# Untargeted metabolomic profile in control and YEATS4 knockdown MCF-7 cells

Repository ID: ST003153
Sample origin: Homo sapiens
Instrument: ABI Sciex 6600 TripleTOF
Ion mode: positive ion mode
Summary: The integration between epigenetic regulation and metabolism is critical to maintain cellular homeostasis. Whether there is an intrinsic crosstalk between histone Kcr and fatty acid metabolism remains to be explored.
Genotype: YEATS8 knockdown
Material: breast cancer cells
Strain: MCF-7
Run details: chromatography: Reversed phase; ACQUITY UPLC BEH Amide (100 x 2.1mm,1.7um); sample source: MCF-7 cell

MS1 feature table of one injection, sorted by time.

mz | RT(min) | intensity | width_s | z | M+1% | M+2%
385.288 | 3.61 | 2.2e3 | 4 | 1 | 30 | -
241.009 | 3.62 | 8.8e3 | 13 | - | - | -
263.149 | 3.62 | 7.8e3 | 4 | 1 | 15 | -
189.013 | 3.62 | 4.9e3 | 15 | - | - | -
361.287 | 3.62 | 4.5e3 | 3 | - | - | -
496.286 | 3.62 | 2.9e3 | 5 | 1 | 30 | -
621.328 | 3.62 | 2.9e3 | 6 | - | - | -
100.994 | 3.62 | 2.2e3 | 3 | - | - | -
208.177 | 3.62 | 2.0e3 | 24 | - | - | -
465.364 | 3.62 | 1.9e3 | 4 | 1 | 27 | -
288.202 | 3.62 | 1.8e3 | 4 | 1 | 18 | -
331.031 | 3.62 | 1.5e3 | 12 | - | - | -
347.009 | 3.63 | 1.1e4 | 11 | - | - | -
526.334 | 3.63 | 3.5e3 | 5 | 1 | 28 | -
414.349 | 3.63 | 2.0e3 | 3 | - | - | -
363.303 | 3.63 | 1.8e3 | 6 | 1 | 29 | -
599.343 | 3.65 | 4.3e3 | 4 | 1 | 35 | -
339.301 | 3.66 | 9.7e3 | 4 | 1 | 21 | -
253.127 | 3.66 | 7.5e3 | 3 | 1 | 11 | -
528.360 | 3.66 | 2.5e3 | 3 | - | - | -
229.104 | 3.66 | 2.2e3 | 4 | - | - | -
581.330 | 3.66 | 2.2e3 | 4 | 1 | 29 | -
637.290 | 3.66 | 1.7e3 | 4 | - | - | -
330.034 | 3.66 | 1.6e3 | 5 | - | - | -
119.076 | 3.67 | 1.0e4 | 3 | - | - | -
238.003 | 3.67 | 8.3e3 | 3 | 1 | 10 | 28
279.031 | 3.67 | 5.9e3 | 3 | 1 | 14 | 33
117.060 | 3.67 | 4.4e3 | 3 | - | - | -
328.039 | 3.67 | 4.2e3 | 4 | - | - | -
223.115 | 3.67 | 3.9e3 | 3 | - | - | -
141.013 | 3.67 | 3.6e3 | 4 | - | - | -
456.023 | 3.67 | 2.7e3 | 3 | - | - | -
350.021 | 3.67 | 2.6e3 | 6 | - | - | -
459.028 | 3.67 | 2.1e3 | 10 | - | - | -
183.026 | 3.67 | 1.8e3 | 3 | - | - | -
175.125 | 3.67 | 1.6e3 | 6 | - | - | -
304.223 | 3.68 | 1.5e4 | 3 | 1 | 16 | -
298.027 | 3.68 | 8.7e3 | 5 | 1 | 17 | 38
437.053 | 3.68 | 7.1e3 | 3 | 1 | 25 | 56
158.123 | 3.68 | 5.8e3 | 3 | - | - | -
206.087 | 3.68 | 3.8e3 | 3 | - | - | -
285.063 | 3.68 | 2.8e3 | 3 | - | - | -
160.080 | 3.68 | 2.5e3 | 3 | - | - | -
91.056 | 3.68 | 2.5e3 | 3 | - | - | -
348.012 | 3.68 | 1.6e3 | 10 | - | - | -
565.030 | 3.68 | 1.6e3 | 11 | - | - | -
292.505 | 3.68 | 1.5e3 | 5 | - | - | -
225.076 | 3.69 | 1.3e4 | 5 | 1 | 15 | -
124.090 | 3.69 | 9.6e3 | 8 | - | - | -
245.067 | 3.69 | 3.5e3 | 4 | - | - | -
426.009 | 3.69 | 1.8e3 | 6 | - | - | -
351.196 | 3.70 | 5.2e3 | 5 | 1 | 23 | -
313.284 | 3.70 | 2.6e3 | 3 | - | - | -
85.030 | 3.70 | 2.2e3 | 3 | - | - | -
233.160 | 3.70 | 2.1e3 | 7 | - | - | -
269.117 | 3.70 | 1.8e3 | 13 | - | - | -
273.058 | 3.71 | 8.6e3 | 3 | - | - | -
245.430 | 3.71 | 5.3e3 | 4 | - | - | -
176.043 | 3.71 | 3.5e3 | 7 | - | - | -
429.014 | 3.71 | 3.3e3 | 12 | 1 | 25 | 15
233.157 | 3.71 | 2.5e3 | 6 | - | - | -
329.017 | 3.71 | 2.4e3 | 10 | - | - | -
209.085 | 3.71 | 2.4e3 | 3 | - | - | -
83.012 | 3.71 | 2.4e3 | 8 | - | - | -
316.998 | 3.72 | 1.1e4 | 18 | - | - | -
257.083 | 3.72 | 1.1e4 | 3 | - | - | -
351.199 | 3.72 | 6.3e3 | 7 | 1 | 19 | -
230.129 | 3.72 | 5.0e3 | 7 | 1 | 16 | -
535.018 | 3.72 | 2.1e3 | 15 | 1 | 39 | -
181.034 | 3.72 | 1.9e3 | 4 | - | - | -
498.302 | 3.72 | 1.7e3 | 4 | 1 | 36 | -
573.325 | 3.72 | 1.6e3 | 4 | - | - | -
150.081 | 3.73 | 1.4e4 | 6 | - | - | -
311.270 | 3.73 | 8.9e3 | 3 | 1 | 25 | -
217.115 | 3.73 | 3.0e3 | 18 | - | - | -
301.019 | 3.73 | 2.8e3 | 18 | - | - | -
553.299 | 3.73 | 2.7e3 | 3 | - | - | -
609.262 | 3.73 | 2.3e3 | 3 | - | - | -
603.322 | 3.73 | 1.7e3 | 3 | - | - | -
509.181 | 3.74 | 1.5e4 | 3 | - | - | -
583.348 | 3.74 | 1.4e4 | 3 | 1 | 35 | 8
282.059 | 3.74 | 1.3e4 | 5 | - | - | -
601.360 | 3.74 | 9.8e3 | 3 | 1 | 30 | -
571.308 | 3.74 | 4.2e3 | 4 | 1 | 35 | -
341.318 | 3.74 | 2.8e3 | 3 | - | - | -
639.307 | 3.74 | 2.7e3 | 4 | 1 | 39 | -
372.086 | 3.74 | 2.0e3 | 3 | - | - | -
396.192 | 3.75 | 6.3e3 | 3 | 1 | 27 | -
302.159 | 3.75 | 5.7e3 | 5 | - | - | -
229.162 | 3.75 | 4.6e3 | 5 | - | - | -
342.075 | 3.75 | 4.0e3 | 4 | - | - | -
274.175 | 3.75 | 2.2e3 | 3 | - | - | -
95.026 | 3.75 | 1.8e3 | 4 | - | - | -
303.156 | 3.75 | 1.7e3 | 5 | - | - | -
623.343 | 3.75 | 1.7e3 | 3 | - | - | -
581.331 | 3.76 | 7.3e3 | 4 | 1 | 31 | -
599.342 | 3.76 | 4.9e3 | 4 | 1 | 29 | -
158.122 | 3.76 | 4.4e3 | 3 | - | - | -
378.181 | 3.76 | 2.7e3 | 3 | - | - | -
637.293 | 3.76 | 1.5e3 | 3 | 1 | 33 | -
